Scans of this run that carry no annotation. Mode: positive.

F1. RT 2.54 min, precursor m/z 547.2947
109.030:78  125.057:49  133.087:75  151.093:52  153.055:207  171.061:68  179.069:47  195.122:265  197.086:56  215.091:98  239.150:185  241.105:252  259.118:431  261.126:45  285.130:79  303.142:477  304.151:92  321.154:92  347.170:999  348.169:174  349.172:49  391.196:478  435.216:64  479.245:52  499.153:40  515.266:165  526.989:46

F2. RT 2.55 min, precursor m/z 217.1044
154.070:62  171.050:40  173.062:67  174.954:51  180.945:13  191.062:20  191.080:46  197.104:32  199.098:31  201.046:39  206.071:43  209.065:92  217.104:999

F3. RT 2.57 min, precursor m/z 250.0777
98.975:177  109.056:210  128.023:260  179.042:208  183.005:241  184.055:225  193.075:57  201.006:239  201.920:76  202.071:194  219.076:131  219.119:227  233.960:172  247.067:186  250.077:999

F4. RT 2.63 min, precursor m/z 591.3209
109.028:126  153.053:170  177.114:49  195.123:93  197.080:118  215.091:98  241.108:288  259.118:257  285.134:117  286.138:40  303.144:344  304.150:49  329.160:58  347.170:538  348.170:103  391.197:999  392.200:162  435.223:263  436.234:78  437.228:68  559.304:86  560.297:47

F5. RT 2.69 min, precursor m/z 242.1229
89.062:92  109.026:84  110.042:108  119.025:61  123.025:180  129.011:86  131.066:248  133.086:356  137.039:92  144.071:354  147.019:85  147.073:113  156.998:84  165.057:136  166.082:116  176.113:143  177.114:74  185.086:159  191.015:105  191.075:403  192.083:95  193.064:999  193.212:83  210.106:128  217.092:245  218.093:124  218.987:65  219.081:631  219.118:197  220.085:70  220.118:113  221.141:61

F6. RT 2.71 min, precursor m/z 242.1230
139.022:366  147.051:425  149.017:122  151.053:330  155.058:362  173.929:335  176.082:565  177.103:95  188.097:448  191.070:212  192.073:271  193.067:832  199.926:303  205.918:384  210.050:542  213.060:253  218.077:529  219.078:999  223.043:380  233.052:212  235.097:194

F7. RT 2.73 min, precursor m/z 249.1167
149.034:23  159.077:15  170.074:24  175.076:29  181.972:29  183.080:21  184.081:27  187.075:10  190.046:18  200.931:27  201.225:8  201.945:36  202.894:23  205.097:35  207.053:39  207.885:7  209.044:27  214.921:11  221.918:27  227.100:160  230.220:25  232.920:21  233.066:81  235.880:11  238.048:25  240.930:20  249.116:999

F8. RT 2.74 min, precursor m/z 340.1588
81.036:26  89.065:28  133.087:127  151.096:62  152.095:41  153.044:58  158.984:27  168.058:30  175.097:42  177.006:24  177.114:32  182.112:22  189.082:26  190.068:24  194.069:39  195.123:123  197.086:23  209.068:23  217.113:23  219.083:56  225.059:31  237.093:22  239.150:76  240.149:32  244.863:37  254.079:32  300.002:25  305.143:25  307.910:24  329.109:53  337.166:27  337.653:72  337.693:29  338.157:113  338.653:49  340.160:999

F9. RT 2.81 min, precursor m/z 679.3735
109.029:195  133.085:142  153.054:333  177.113:102  195.123:123  197.078:108  197.111:56  215.087:95  239.146:58  241.106:227  242.110:86  259.119:204  283.175:132  284.174:56  285.130:328  286.137:76  303.145:255  329.159:216  347.171:349  348.178:171  359.164:53  373.178:116  391.201:702  392.196:148  409.211:57  417.211:54  435.222:999  436.223:148  437.236:56  479.247:867  480.253:246  481.258:54  523.272:154  524.278:82  647.353:162  648.350:84

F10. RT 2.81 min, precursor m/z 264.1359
89.060:999  112.989:222  119.033:210  133.084:508  135.087:357  142.048:341  145.069:444  166.084:282  173.070:544  189.044:301  189.099:361  191.079:266  192.846:59  193.065:897  195.044:294  200.929:67  203.917:349  216.947:274  217.093:159  219.086:710  220.079:571  220.106:301  230.931:365  235.112:294  236.054:262  237.058:214  241.131:337  242.923:527  245.067:222  248.938:702  262.157:75  264.138:436

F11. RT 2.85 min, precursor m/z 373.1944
87.047:55  89.060:156  109.029:184  125.058:56  125.071:76  129.052:370  133.085:245  141.058:65  151.098:119  153.054:148  173.078:842  177.117:67  185.082:55  193.067:76  197.080:90  215.090:52  217.105:850  219.080:57  229.110:88  235.145:58  241.109:113  242.125:51  251.122:54  261.131:999  273.131:82  285.120:77  303.150:125  305.157:356  306.160:69  329.158:52  343.129:54  347.167:118  349.184:331  357.183:53  357.689:89  373.192:328

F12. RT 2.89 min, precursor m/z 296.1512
133.085:37  151.052:20  175.049:19  176.087:22  177.113:38  181.034:28  188.032:18  191.049:19  192.043:22  193.068:24  197.034:23  202.107:40  203.083:23  211.047:23  219.079:52  227.080:29  229.096:22  233.023:34  233.068:32  238.049:20  243.866:19  252.055:19  258.914:27  263.102:53  266.946:27  271.043:25  271.131:30  271.269:20  275.110:25  278.058:19  281.784:28  282.112:26  286.898:24  287.150:35  294.144:137  296.152:999

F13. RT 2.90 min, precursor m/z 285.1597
89.061:954  133.091:999  146.997:287  148.990:442  153.053:307  175.093:295  176.031:381  177.129:307  178.124:336  183.041:303  188.099:303  193.074:246  194.083:360  195.118:323  210.118:434  219.020:315  219.081:569  221.138:639  222.134:262  229.883:323  248.938:323  251.133:364  252.968:311  261.108:369  263.097:405  267.006:319  269.213:352  269.967:344  283.171:270

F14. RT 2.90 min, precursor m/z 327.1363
104.985:60  128.987:80  133.090:87  181.048:86  189.043:157  190.047:68  202.078:73  207.051:250  214.882:93  225.064:84  233.069:260  234.903:72  243.996:69  251.082:470  251.119:95  252.087:116  254.149:68  259.088:92  266.079:68  277.093:178  278.095:76  280.118:82  281.775:187  286.944:71  287.140:63  297.914:69  304.086:63  304.135:999  305.139:209  306.134:235  309.908:62  318.059:85  321.123:139  325.048:66

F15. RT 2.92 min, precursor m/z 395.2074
89.059:350  109.029:255  125.063:97  129.053:148  133.086:416  135.043:117  151.100:100  153.055:387  173.081:754  174.080:95  193.061:113  195.124:193  196.126:99  197.081:125  217.104:999  219.086:110  229.103:130  230.103:104  241.106:186  251.115:115  261.130:968  262.132:124  271.036:94  285.138:172  304.141:94  305.157:649  306.162:193  317.659:136  329.155:103  347.173:247  349.182:541  350.193:108  379.699:145  391.195:225  393.212:464  395.203:335

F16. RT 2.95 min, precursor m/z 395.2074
89.058:315  109.030:137  123.045:149  133.084:159  151.106:143  153.055:230  173.079:712  179.000:146  193.081:186  195.122:297  195.885:140  217.101:204  218.105:249  235.900:138  238.140:150  238.864:169  239.150:256  241.112:275  248.122:205  259.115:213  261.104:194  261.134:705  273.132:184  305.159:545  317.663:143  326.143:184  329.153:213  330.377:146  338.229:143  349.180:457  373.179:138  384.022:151  384.357:157  387.012:179  393.209:999  395.212:307

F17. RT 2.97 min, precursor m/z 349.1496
196.075:48  207.053:43  233.069:209  251.080:238  277.096:217  278.102:57  295.105:70  304.132:102  322.130:48  326.147:999  326.650:342  327.154:66  347.204:85

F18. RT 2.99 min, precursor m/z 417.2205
89.059:275  97.027:78  109.028:279  133.086:283  153.055:384  154.057:75  173.079:617  174.083:99  177.113:185  195.123:139  206.084:70  215.089:72  217.104:596  239.147:367  241.105:127  254.142:115  259.117:128  261.129:999  262.131:188  273.134:215  285.134:71  303.148:108  305.154:543  306.159:237  317.158:128  317.657:138  329.161:140  339.175:88  347.167:198  348.175:161  349.181:653  350.185:82  391.197:211  393.211:337  394.220:134  413.177:87

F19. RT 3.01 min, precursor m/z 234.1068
134.960:132  135.023:85  136.867:108  152.004:138  155.019:92  155.056:132  177.103:82  177.913:120  182.032:83  188.102:122  191.946:97  193.094:421  196.914:117  197.049:106  198.935:90  199.116:146  202.100:625  205.914:100  206.031:104  211.105:777  213.060:139  215.051:281  216.938:244  218.971:127  220.110:332  222.007:111  225.100:428  234.106:999

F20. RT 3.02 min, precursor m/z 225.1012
120.064:263  127.936:447  137.133:237  138.968:330  154.092:282  159.969:146  163.113:496  165.003:334  166.079:252  180.946:409  182.943:999  200.947:424  202.095:282  209.032:195  211.100:346  211.136:376  220.115:285  222.046:252

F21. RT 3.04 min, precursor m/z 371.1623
189.039:50  233.071:124  251.080:79  277.094:107  337.668:60  338.179:47  348.160:999  348.662:277  349.165:71

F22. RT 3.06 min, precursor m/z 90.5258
88.021:999

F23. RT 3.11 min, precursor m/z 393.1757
181.038:41  189.046:61  207.054:149  225.064:53  233.069:242  251.078:152  277.098:179  304.140:78  321.118:60  326.148:46  359.182:84  359.686:73  370.173:999  370.676:283  391.260:272

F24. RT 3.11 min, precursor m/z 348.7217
89.059:522  107.072:300  131.068:134  133.085:999  144.078:256  151.093:203  164.099:146  166.091:321  176.013:149  177.112:599  188.104:277  195.119:143  203.048:174  207.051:189  210.115:168  210.139:137  221.138:305  233.066:125  241.126:158  243.144:222  253.151:128  261.129:146  262.178:192  266.077:146  269.913:183  276.915:155  283.174:379  311.901:125  327.960:143  330.381:146  330.939:142  331.955:164  340.214:250  347.031:419  347.168:154  347.200:145

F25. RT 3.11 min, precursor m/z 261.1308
129.064:8  147.081:6  154.138:10  191.004:10  191.054:11  206.944:16  207.049:9  209.047:24  212.998:9  216.914:7  219.054:26  224.947:8  227.057:20  227.120:9  230.928:5  231.088:7  232.033:13  233.020:10  236.095:11  237.069:7  240.002:19  245.065:19  248.028:14  248.937:15  261.130:999

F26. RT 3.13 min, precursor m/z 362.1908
89.061:999  102.066:58  111.072:50  117.091:44  124.083:76  133.087:724  135.098:49  144.076:53  155.103:170  175.099:74  177.112:676  178.114:82  178.159:66  199.125:120  211.958:51  219.123:50  221.141:155  227.055:69  245.074:98  263.092:110  263.973:50  264.921:49  265.161:95  281.015:48  283.175:56  285.147:63  309.193:56  310.832:41  327.202:41  332.141:64  332.159:49  338.204:63  343.177:55  343.690:49  360.203:50  362.191:617

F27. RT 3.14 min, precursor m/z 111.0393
79.013:398  88.022:999  97.027:206  99.014:756  100.033:307

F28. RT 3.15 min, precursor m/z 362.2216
87.045:42  89.060:999  102.066:45  124.082:75  131.071:53  133.086:902  134.089:49  146.094:52  155.099:187  164.104:58  177.112:727  178.115:58  199.122:45  221.138:123  239.151:44  283.174:141  327.201:54

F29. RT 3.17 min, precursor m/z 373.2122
89.060:999  131.068:58  133.087:610  151.096:97  166.089:220  166.116:54  177.113:430  178.116:62  183.074:46  187.100:55  188.101:93  195.125:77  221.138:149  232.127:131  236.170:49  239.142:58  265.167:46  277.092:47  283.173:288  296.178:47  303.147:48  305.149:44  320.906:49  322.070:45  327.194:111  328.199:85  337.127:50  373.207:164

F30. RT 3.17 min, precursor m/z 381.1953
89.059:111  133.087:142  157.083:19  166.090:48  177.112:43  189.043:48  196.086:52  207.052:18  210.112:44  212.086:23  217.101:35  218.104:32  225.062:47  232.137:19  233.068:77  240.108:49  251.082:45  259.088:23  271.126:26  277.093:69  283.174:35  284.184:24  309.184:21  317.154:18  321.121:33  342.876:20  351.203:48  359.184:47  359.688:42  360.880:23  365.917:18  373.214:86  379.051:17  381.194:999

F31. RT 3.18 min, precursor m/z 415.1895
189.042:56  207.055:185  225.067:61  233.070:215  240.114:62  251.082:133  252.083:72  277.095:315  294.864:56  298.852:55  303.113:95  314.852:68  318.106:56  321.120:77  324.339:67  326.145:64  337.886:53  341.874:50  348.166:96  350.875:56  360.856:56  361.107:52  366.867:50  368.881:57  369.248:51  370.859:57  378.872:62  381.192:129  382.199:93  386.878:105  392.185:999  392.686:492  393.191:223  394.182:77  408.207:82  415.191:79

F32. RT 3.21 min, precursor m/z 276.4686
107.049:124  109.023:183  145.020:145  152.058:199  174.081:143  189.045:482  191.048:225  196.086:312  207.053:299  212.925:118  218.103:873  227.111:233  233.067:463  237.070:123  240.110:436  249.111:367  251.080:999  251.913:204  254.105:130  255.803:114  257.972:175  259.090:214  260.919:140  262.132:232  263.072:121  264.123:123  266.946:215  271.132:263

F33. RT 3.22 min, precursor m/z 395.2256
89.060:819  90.064:43  117.092:54  131.070:58  133.086:999  134.089:98  144.077:123  166.089:306  175.095:80  177.111:434  188.103:340  210.115:210  221.139:125  232.130:170  254.141:128  283.175:224  305.159:43  327.200:108  349.183:43  395.221:134

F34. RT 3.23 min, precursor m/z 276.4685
119.087:463  120.085:532  120.110:394  163.026:238  174.894:573  189.041:358  196.089:371  203.924:568  205.059:325  207.059:431  211.047:458  212.917:999  225.068:646  234.067:257  234.953:802  237.058:266  238.928:440  239.932:788  248.933:289  249.055:247  249.113:445  251.076:623  252.962:257  256.887:280  257.953:257  262.128:394  265.093:358  266.948:596  271.115:367

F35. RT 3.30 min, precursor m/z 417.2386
89.059:437  140.111:446  155.072:347  166.089:493  175.097:433  177.111:999  188.101:386  189.105:429  209.065:360  251.083:459  258.892:429  261.003:403  262.140:635  263.880:412  264.105:356  276.120:364  303.033:373  305.154:519  310.099:467  311.880:377  320.895:463  328.079:403  328.100:377  330.659:647  337.169:720  342.836:433  348.085:369  360.849:476  377.119:403  389.882:382  393.023:373  395.755:433  398.885:480  399.365:433  400.123:360  415.248:429

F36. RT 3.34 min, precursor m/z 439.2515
87.069:56  89.084:675  133.122:999  134.125:90  135.141:78  164.141:51  166.132:160  175.138:109  177.158:705  188.152:289  195.178:57  199.145:52  210.172:111  221.196:154  239.207:87  244.968:69  254.206:59  265.232:137  266.947:75  280.229:129  281.228:125  283.247:141  303.220:53  314.916:82  321.195:54  327.285:58  331.295:50  338.997:63  349.997:50  393.323:60  417.337:58  420.931:65  425.843:51  437.379:110

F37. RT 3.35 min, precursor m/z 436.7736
89.082:999  107.097:137  133.119:919  134.124:145  137.076:174  163.159:161  177.154:275  188.152:159  210.176:142  219.181:158  221.190:153  234.134:127  237.204:124  243.212:153  259.089:146  280.223:174  281.231:219  283.085:129  307.228:169  335.909:174  337.170:134  338.920:138  355.381:140  361.233:125  362.959:203  368.980:216  373.968:177  390.227:129  397.909:129  407.007:140  417.349:137  419.293:122  423.025:130  429.029:174  429.895:158  431.272:230

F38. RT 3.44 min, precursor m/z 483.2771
89.060:999  117.087:132  133.087:668  166.090:254  177.113:310  178.149:158  189.042:140  194.148:126  195.115:195  221.137:244  233.068:174  254.140:129  265.165:188  274.173:144  276.161:188  288.969:126  314.851:535  341.419:126  349.199:161  349.844:236  350.873:136  357.926:167  392.833:327  397.487:181  410.843:228  418.826:156  446.865:368  454.118:156  464.876:298  465.868:167  466.871:154  472.290:147  473.298:200  480.282:338  481.278:184  483.274:159

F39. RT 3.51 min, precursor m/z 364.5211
87.045:44  89.060:891  102.069:148  107.070:48  124.079:85  133.086:999  134.092:64  155.098:52  164.104:103  166.089:69  177.113:604  199.123:45  221.138:193  233.070:74  239.150:46  240.111:53  265.162:72  277.095:89  283.175:140  321.118:49  327.199:89

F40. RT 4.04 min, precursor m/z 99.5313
79.019:912  80.996:292  88.019:113  90.021:177  91.028:242  97.029:999

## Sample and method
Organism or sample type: Homo sapiens
Instrument: maXis
Study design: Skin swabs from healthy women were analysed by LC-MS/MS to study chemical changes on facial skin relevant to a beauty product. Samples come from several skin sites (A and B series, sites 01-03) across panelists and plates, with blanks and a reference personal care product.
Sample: material: facial skin swab; extract: ethanol-water 1:1; clinical group: healthy; method: C18 reverse phase, ESI positive, maXis
Study: Shiseido skin samples
Keywords: skin, beauty products
